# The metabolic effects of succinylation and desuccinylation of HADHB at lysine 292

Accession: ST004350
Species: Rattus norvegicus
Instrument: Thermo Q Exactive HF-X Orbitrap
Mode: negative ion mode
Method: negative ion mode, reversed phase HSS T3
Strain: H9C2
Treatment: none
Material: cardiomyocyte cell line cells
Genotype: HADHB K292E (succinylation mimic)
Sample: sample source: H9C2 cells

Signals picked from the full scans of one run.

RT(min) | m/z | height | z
1.22 | 130.0862 | 3.9e8 | 1
1.25 | 267.0736 | 8.3e6 | 1
1.25 | 188.0452 | 7.7e6 | -
1.25 | 318.0616 | 6.9e6 | 1
1.30 | 88.0393 | 1.5e7 | 1
1.31 | 180.0658 | 2.5e7 | 1
1.33 | 282.0834 | 1.8e7 | -
1.35 | 360.0706 | 1.9e7 | 1
1.35 | 117.0181 | 1.7e7 | -
1.35 | 218.1029 | 7.2e6 | -
1.36 | 103.0389 | 1.0e7 | 1
1.42 | 159.0293 | 2.2e7 | 1
1.47 | 92.9268 | 1.9e7 | -
1.48 | 178.9722 | 1.2e7 | -
1.51 | 365.1353 | 9.6e6 | 1
1.51 | 344.0752 | 9.0e6 | 1
1.52 | 115.0390 | 1.1e8 | 1
1.53 | 302.0647 | 2.1e8 | 1
1.53 | 134.0464 | 9.8e7 | 1
1.53 | 326.1094 | 7.1e7 | 1
1.53 | 364.0669 | 1.9e7 | 1
1.53 | 266.0898 | 1.5e7 | 1
1.53 | 116.9712 | 1.2e7 | -
1.53 | 114.0551 | 7.4e6 | -
1.55 | 94.9241 | 1.1e7 | -
1.68 | 88.0393 | 1.1e7 | -
1.68 | 98.0237 | 9.1e6 | -
1.68 | 83.0240 | 8.1e6 | -
1.70 | 87.0078 | 1.1e7 | 1
1.76 | 431.1692 | 7.5e6 | 1
1.77 | 222.0297 | 2.5e7 | 1
1.77 | 101.0232 | 1.5e7 | -
1.77 | 147.0437 | 1.1e7 | 1
1.78 | 164.0710 | 4.4e8 | 1
1.78 | 351.1328 | 1.5e7 | 1
1.78 | 284.0305 | 1.3e7 | 1
1.78 | 335.0647 | 6.8e6 | 1
1.80 | 246.0745 | 1.9e7 | -
1.85 | 277.0589 | 9.2e6 | -
1.87 | 117.0547 | 2.3e7 | 1
1.92 | 87.0078 | 1.1e7 | -
2.02 | 88.0394 | 1.0e7 | -
2.04 | 254.0802 | 2.2e7 | 1
2.04 | 686.1379 | 1.4e7 | 1
2.04 | 338.0614 | 1.0e7 | 1
2.04 | 342.5660 | 7.3e6 | 2
2.04 | 146.0808 | 7.1e6 | 1
2.06 | 218.1029 | 3.2e8 | 1
2.06 | 276.0606 | 1.7e7 | 1
2.06 | 316.0800 | 1.6e7 | 1
2.06 | 300.1070 | 1.0e7 | -
2.12 | 83.0241 | 1.1e7 | -
2.12 | 94.9241 | 9.4e6 | -
2.18 | 92.9269 | 1.4e7 | -
2.21 | 94.9241 | 9.6e6 | -
2.24 | 290.1167 | 1.1e7 | 1
2.26 | 208.1138 | 2.6e8 | 1
2.26 | 505.9878 | 1.8e7 | 1
2.26 | 266.0713 | 1.8e7 | 1
2.26 | 244.0896 | 9.2e6 | 1
2.26 | 328.0726 | 7.9e6 | 1
2.26 | 439.2149 | 6.9e6 | 1
2.27 | 207.1071 | 1.8e7 | -
2.27 | 434.1842 | 9.7e6 | 1
2.27 | 412.2029 | 7.2e6 | 1
2.28 | 203.0823 | 2.3e8 | 1
2.28 | 261.0410 | 1.7e7 | 1
2.28 | 239.0592 | 8.6e6 | 1
2.28 | 116.0496 | 8.3e6 | -
2.28 | 323.0407 | 7.2e6 | -
2.29 | 285.0852 | 9.4e6 | 1
2.36 | 87.0078 | 1.1e7 | -
2.37 | 198.0319 | 1.6e8 | 1
2.37 | 255.9909 | 1.0e7 | 1
2.37 | 280.0349 | 9.6e6 | 1
2.39 | 83.0240 | 8.1e6 | -
2.40 | 181.0501 | 1.6e7 | 1
2.42 | 492.6987 | 1.4e7 | 2
2.46 | 449.1839 | 9.3e6 | 2
2.49 | 89.0235 | 5.1e7 | -
2.49 | 219.5625 | 7.3e6 | 2
2.50 | 87.0078 | 1.1e7 | -
2.52 | 167.0195 | 1.3e7 | -
2.53 | 370.5810 | 6.8e6 | 2
2.62 | 129.0547 | 7.8e8 | 1
2.62 | 101.0597 | 8.1e6 | -
2.63 | 211.0582 | 1.0e7 | 1
2.68 | 332.0597 | 3.2e7 | 1
2.68 | 134.0464 | 2.9e7 | 1
2.68 | 356.1020 | 1.8e7 | 1
2.72 | 141.0157 | 5.9e7 | -
2.73 | 92.9269 | 1.4e7 | -
2.79 | 165.0177 | 9.2e6 | 1
2.82 | 87.0078 | 1.1e7 | -
2.84 | 94.9241 | 8.7e6 | -
2.88 | 243.1707 | 7.2e6 | 1
2.89 | 92.9269 | 1.2e7 | -
2.89 | 94.9241 | 7.9e6 | -
2.97 | 178.0506 | 8.7e6 | -
3.03 | 94.9241 | 8.3e6 | -
3.07 | 87.0440 | 2.2e7 | 1
3.08 | 87.0078 | 1.0e7 | -
3.19 | 231.0693 | 3.5e7 | 1
3.24 | 87.0078 | 1.0e7 | 1
3.24 | 94.9241 | 7.2e6 | -
3.30 | 192.0657 | 7.1e6 | 1
3.32 | 231.0807 | 9.4e6 | 1
3.33 | 131.0705 | 3.4e7 | 1
3.36 | 186.1127 | 1.2e7 | 1
3.37 | 209.0452 | 1.4e7 | 1
3.40 | 89.0234 | 4.5e7 | -
3.43 | 274.1115 | 3.3e7 | 1
3.45 | 143.0700 | 7.2e6 | -
3.46 | 121.0285 | 3.5e7 | 1
3.51 | 87.0078 | 1.1e7 | -
3.53 | 229.1339 | 4.7e7 | 1
3.56 | 307.1118 | 2.0e8 | 1
3.56 | 351.1011 | 1.8e7 | 1
3.56 | 373.0827 | 1.2e7 | 1
3.57 | 171.0655 | 1.0e7 | 1
3.58 | 173.0814 | 1.1e7 | 1
3.70 | 159.1016 | 1.0e7 | 1
3.72 | 151.0388 | 2.5e7 | 1
3.73 | 89.0234 | 4.4e7 | -
3.73 | 87.0078 | 1.1e7 | -
3.83 | 137.0233 | 2.1e7 | 1
3.85 | 89.0234 | 4.0e7 | -
3.93 | 89.0234 | 4.3e7 | -
3.97 | 353.0479 | 1.2e8 | 1
3.97 | 101.0597 | 2.3e7 | 1
4.01 | 157.0860 | 1.2e7 | 1
4.05 | 87.0078 | 1.2e7 | -
4.11 | 234.9999 | 2.9e8 | 1
4.11 | 278.9891 | 1.9e8 | 1
4.11 | 150.0010 | 2.5e7 | 1
4.11 | 232.9837 | 2.4e7 | 1
4.11 | 174.9965 | 1.4e7 | 1
4.11 | 292.9596 | 8.2e6 | 1
4.12 | 241.0718 | 6.0e7 | 1
4.13 | 165.0398 | 1.9e8 | -
4.13 | 225.0616 | 1.2e8 | -
4.13 | 149.0087 | 2.2e7 | -
4.13 | 166.0395 | 1.5e7 | 1
4.13 | 226.0613 | 1.4e7 | -
4.13 | 167.0368 | 1.3e7 | -
4.13 | 201.0170 | 1.0e7 | -
4.13 | 227.0566 | 8.0e6 | -
4.16 | 187.0965 | 8.8e7 | 1
4.16 | 331.1330 | 2.3e7 | 1
4.16 | 183.1020 | 1.0e7 | 1
4.16 | 209.0793 | 7.8e6 | -
4.17 | 292.1086 | 8.6e6 | -
4.17 | 169.0857 | 6.9e6 | -
4.18 | 208.0637 | 3.7e7 | 1
4.18 | 78.9580 | 1.6e7 | -
4.18 | 87.0078 | 1.2e7 | -
4.20 | 126.0600 | 2.3e9 | 1
4.20 | 125.0534 | 1.0e8 | -
4.20 | 275.1105 | 4.9e7 | 1
4.20 | 184.0181 | 1.7e7 | 1
4.20 | 246.0187 | 8.5e6 | -
4.22 | 270.0787 | 1.0e7 | 1
4.22 | 454.1096 | 9.2e6 | 1
4.23 | 121.0285 | 3.4e8 | 1
4.23 | 89.0234 | 4.9e7 | -
4.23 | 78.9580 | 1.5e7 | -
4.26 | 175.0963 | 1.7e7 | 1
4.28 | 87.0078 | 1.1e7 | -
4.28 | 173.1170 | 1.1e7 | 1
4.28 | 145.0861 | 6.8e6 | -
4.30 | 78.9580 | 1.4e7 | -
4.31 | 155.0703 | 8.5e6 | 1
4.32 | 223.0279 | 2.6e7 | -
4.32 | 241.0376 | 1.1e7 | 1
4.32 | 277.0158 | 6.9e6 | 1
4.38 | 214.1447 | 1.7e7 | 1
4.41 | 151.0387 | 6.8e6 | 1
4.42 | 89.0234 | 4.1e7 | -
4.42 | 356.1266 | 1.0e7 | 1
4.43 | 329.1909 | 3.7e7 | 1
4.43 | 183.1023 | 1.2e7 | 1
4.46 | 506.6910 | 1.6e7 | 2
4.50 | 221.0809 | 6.2e7 | 1
4.50 | 182.9880 | 4.0e7 | 1
4.50 | 112.9846 | 2.5e7 | 1
4.57 | 150.0009 | 1.8e9 | 1
4.57 | 138.0188 | 6.5e7 | 1
4.57 | 232.0046 | 1.2e7 | 1
4.58 | 223.0277 | 3.9e7 | -
4.58 | 241.0383 | 1.6e7 | 1
4.58 | 224.0280 | 6.9e6 | -
4.61 | 78.9580 | 1.1e7 | -
4.63 | 183.1023 | 1.6e7 | 1
4.65 | 119.0338 | 5.3e7 | -
4.65 | 225.1123 | 8.1e6 | 1
4.66 | 201.1129 | 1.7e7 | 1
4.66 | 78.9580 | 1.3e7 | -
4.66 | 317.0150 | 1.1e7 | -
4.68 | 302.1434 | 1.4e7 | 1
4.71 | 171.1015 | 7.6e7 | 1
4.72 | 192.0485 | 1.9e7 | 1
4.72 | 333.0917 | 1.8e7 | 1
4.75 | 89.0234 | 4.2e7 | -
4.75 | 87.0078 | 1.2e7 | -
4.78 | 89.0234 | 4.0e7 | -
4.81 | 228.1597 | 7.1e7 | 1
4.81 | 470.1408 | 2.7e7 | 1
4.81 | 87.0078 | 1.1e7 | -
4.82 | 173.1170 | 1.3e7 | 1
4.86 | 208.1477 | 8.8e6 | 1
4.87 | 126.1443 | 3.5e8 | 1
4.87 | 125.1382 | 6.8e7 | -
4.90 | 89.0234 | 4.2e7 | -
4.90 | 149.0597 | 1.4e7 | 1
4.90 | 87.0078 | 1.1e7 | -
4.91 | 115.0754 | 5.6e7 | 1
4.91 | 135.0441 | 9.1e6 | 1
4.92 | 183.0040 | 6.1e7 | 1
5.01 | 197.1178 | 4.0e7 | 1
5.02 | 89.0234 | 4.3e7 | -
5.02 | 169.0858 | 1.6e7 | 1
5.02 | 125.0961 | 7.7e6 | 1
5.03 | 152.0340 | 8.1e6 | 1
5.06 | 161.0595 | 1.2e8 | 1
5.06 | 146.0363 | 6.4e7 | 1
5.06 | 221.0809 | 3.7e7 | 1
5.06 | 133.0647 | 2.2e7 | 1
5.07 | 215.1288 | 1.8e7 | 1
5.07 | 188.9508 | 1.4e7 | 1
5.07 | 165.9781 | 1.2e7 | 1
5.10 | 386.2109 | 9.7e6 | 1
5.16 | 357.0622 | 1.7e7 | 1
5.17 | 253.1437 | 8.6e6 | 1
5.18 | 242.1760 | 3.3e8 | 1
5.18 | 278.1529 | 1.2e7 | 1
5.21 | 201.1129 | 1.0e7 | 1
5.21 | 173.1170 | 6.8e6 | 1
5.22 | 152.0341 | 2.7e7 | 1
5.22 | 78.9580 | 1.1e7 | -
5.23 | 401.0859 | 1.0e7 | 1
5.23 | 185.1177 | 8.2e6 | 1
5.25 | 89.0234 | 3.9e7 | -
5.26 | 223.0280 | 1.5e7 | -
5.26 | 558.2286 | 7.0e6 | 1
5.31 | 149.0597 | 1.1e8 | 1
5.35 | 163.0750 | 1.3e8 | 1
5.35 | 526.2228 | 1.5e7 | 1
5.36 | 290.1405 | 1.3e7 | 1
5.36 | 87.0078 | 1.1e7 | -
5.37 | 244.1364 | 1.5e7 | 1
5.38 | 259.0968 | 1.8e7 | 1
5.40 | 254.1760 | 7.4e6 | 1
5.40 | 265.1442 | 7.2e6 | 1
5.41 | 556.2160 | 7.3e6 | 1
5.42 | 87.0078 | 1.1e7 | -
5.46 | 229.1433 | 1.7e7 | 1
5.47 | 411.3056 | 5.3e7 | 1
5.47 | 89.0234 | 3.6e7 | -
5.47 | 197.0201 | 7.4e6 | 1
5.51 | 78.9584 | 8.4e6 | -
5.52 | 129.0909 | 4.9e7 | 1
5.52 | 249.1130 | 1.9e7 | 1
5.53 | 199.0968 | 9.5e6 | 1
5.53 | 256.1912 | 8.9e6 | 1
5.56 | 261.1121 | 1.0e8 | 1
5.56 | 217.1225 | 1.1e7 | 1
5.56 | 141.0910 | 7.1e6 | 1
5.57 | 241.1440 | 4.1e7 | 1
5.57 | 197.1538 | 1.5e7 | 1
5.58 | 183.1023 | 8.4e7 | 1
5.58 | 139.1115 | 2.6e7 | 1
5.58 | 221.0809 | 1.5e7 | 1
5.60 | 78.9583 | 8.9e6 | -
5.60 | 297.0471 | 7.1e6 | 1
5.61 | 213.1491 | 1.1e7 | 1
5.61 | 87.0078 | 1.0e7 | -
5.62 | 89.0234 | 3.7e7 | -
5.63 | 237.1129 | 1.2e7 | 1
5.65 | 215.1287 | 1.9e7 | 1
5.70 | 199.1329 | 1.2e7 | 1
5.70 | 217.1225 | 9.1e6 | 1
5.71 | 297.0470 | 2.9e7 | 1
5.71 | 223.0277 | 2.8e7 | -
5.73 | 251.1280 | 2.5e7 | 1
5.73 | 309.1353 | 1.0e7 | 1
5.73 | 249.1129 | 8.8e6 | 1
5.75 | 87.0078 | 1.0e7 | -
5.77 | 78.9580 | 8.2e6 | -
5.78 | 197.1181 | 3.1e7 | 1
5.78 | 153.1276 | 7.2e6 | 1
5.82 | 89.0235 | 3.5e7 | -
5.82 | 243.1603 | 2.2e7 | 1
5.83 | 197.0201 | 2.8e7 | 1
5.85 | 241.1440 | 1.2e7 | 1
5.87 | 143.1067 | 6.3e7 | 1
5.87 | 285.2066 | 1.4e7 | 1
5.87 | 270.2073 | 1.4e7 | 1
5.88 | 239.0593 | 1.7e9 | 1
5.88 | 223.0276 | 9.2e8 | 1
5.88 | 299.0799 | 1.4e7 | 1
5.88 | 226.0242 | 9.8e6 | -
5.88 | 313.0795 | 8.3e6 | -
5.90 | 275.0360 | 2.5e7 | 1
5.90 | 241.0396 | 1.0e7 | -
5.90 | 91.0213 | 9.9e6 | -
5.91 | 163.0750 | 2.1e7 | 1
5.91 | 206.1170 | 1.1e7 | 1
5.94 | 253.1438 | 6.1e7 | 1
5.94 | 209.1539 | 4.7e7 | 1
5.94 | 761.5789 | 1.1e7 | -
5.97 | 411.3057 | 1.1e9 | 1
5.97 | 823.6225 | 4.6e8 | 1
5.97 | 447.2810 | 1.6e8 | 1
5.97 | 471.3250 | 6.9e7 | 1
5.97 | 845.5961 | 1.8e7 | 1
5.97 | 91.5127 | 1.7e7 | -
5.97 | 410.3000 | 1.5e7 | -
5.97 | 117.9276 | 1.3e7 | -
5.97 | 822.6087 | 1.2e7 | -
5.97 | 91.6244 | 1.1e7 | -
5.97 | 859.5996 | 9.0e6 | -
5.97 | 102.8248 | 8.4e6 | -
5.97 | 860.6028 | 8.3e6 | -
5.97 | 474.2994 | 7.8e6 | 1
5.99 | 116.9276 | 1.0e8 | -
5.99 | 509.2842 | 3.6e7 | 1
6.01 | 161.0595 | 2.6e7 | 1
6.01 | 146.0363 | 1.2e7 | -
6.01 | 249.1130 | 8.6e6 | -
6.01 | 493.3097 | 8.1e6 | 1
6.02 | 556.4212 | 7.9e6 | 1
6.04 | 144.1099 | 1.3e9 | 1
6.04 | 143.1067 | 1.7e8 | -
6.04 | 155.0257 | 8.8e6 | -
6.05 | 226.1128 | 1.2e7 | -
6.05 | 225.1487 | 1.1e7 | -
6.08 | 89.0234 | 3.5e7 | -
6.10 | 213.1492 | 1.0e7 | 1
6.12 | 177.0916 | 2.3e7 | 1
6.14 | 293.1750 | 5.2e7 | 1
6.14 | 89.0234 | 3.2e7 | -
6.14 | 236.1048 | 1.5e7 | 1
6.14 | 221.1535 | 7.7e6 | 1
6.15 | 167.1065 | 2.6e7 | 1
6.15 | 257.1756 | 1.3e7 | 1
6.16 | 155.1066 | 1.6e7 | 1
6.19 | 221.1025 | 5.0e7 | 1
6.19 | 281.1246 | 2.0e7 | 1
6.19 | 298.1658 | 9.4e6 | 1
6.20 | 89.0234 | 3.0e7 | -
6.24 | 299.0267 | 1.2e7 | -
6.24 | 259.0967 | 7.0e6 | 1
6.26 | 301.1591 | 7.0e6 | 1
6.27 | 247.1329 | 1.0e7 | 1
6.27 | 194.0816 | 7.4e6 | -
6.29 | 395.3105 | 3.4e7 | 1
6.29 | 89.0234 | 2.9e7 | -
6.29 | 169.1222 | 1.1e7 | 1
6.30 | 455.3320 | 9.0e6 | -
6.30 | 87.0440 | 8.9e6 | -
6.30 | 211.0351 | 6.9e6 | -
6.34 | 489.2127 | 1.6e7 | 1
6.35 | 211.1333 | 3.6e8 | 1
6.35 | 167.1434 | 4.4e7 | 1
6.35 | 195.1381 | 3.5e7 | 1
6.35 | 154.0625 | 2.4e7 | 1
6.35 | 761.5786 | 1.6e7 | 1
6.35 | 251.1280 | 1.2e7 | 1
6.35 | 139.0392 | 7.1e6 | -
6.36 | 239.1286 | 6.8e7 | 1
6.36 | 526.3162 | 2.2e7 | 1
6.36 | 452.2763 | 7.1e6 | 1
6.37 | 89.0235 | 3.0e7 | -
6.39 | 160.1407 | 5.9e8 | 1
6.39 | 157.1220 | 5.1e8 | 1
6.39 | 449.1740 | 9.6e6 | 1
6.39 | 227.1640 | 8.8e6 | 1
6.39 | 599.3169 | 6.8e6 | -
6.40 | 473.2182 | 6.7e7 | 1
6.41 | 293.1752 | 5.2e7 | 1
6.41 | 299.0264 | 1.7e7 | -
6.41 | 748.5260 | 1.4e7 | 1
6.41 | 524.2997 | 1.2e7 | 1
6.41 | 790.5588 | 1.1e7 | -
6.41 | 480.3104 | 9.1e6 | 1
6.42 | 498.2634 | 5.0e7 | 1
6.42 | 818.5956 | 1.7e7 | 1
6.42 | 359.0480 | 6.8e6 | 1
6.44 | 522.2842 | 1.3e7 | 1
6.44 | 249.1489 | 1.1e7 | 1
6.44 | 722.5131 | 1.0e7 | -
6.44 | 311.1849 | 9.8e6 | 1
6.44 | 750.5421 | 8.7e6 | 1
6.44 | 87.0078 | 8.6e6 | -
6.44 | 844.6076 | 7.5e6 | 1
6.44 | 816.5759 | 7.2e6 | 1
6.45 | 313.2368 | 1.8e7 | 1
6.46 | 291.1241 | 1.9e8 | 1
6.46 | 544.3063 | 1.1e7 | 1
6.48 | 450.2639 | 1.6e7 | 1
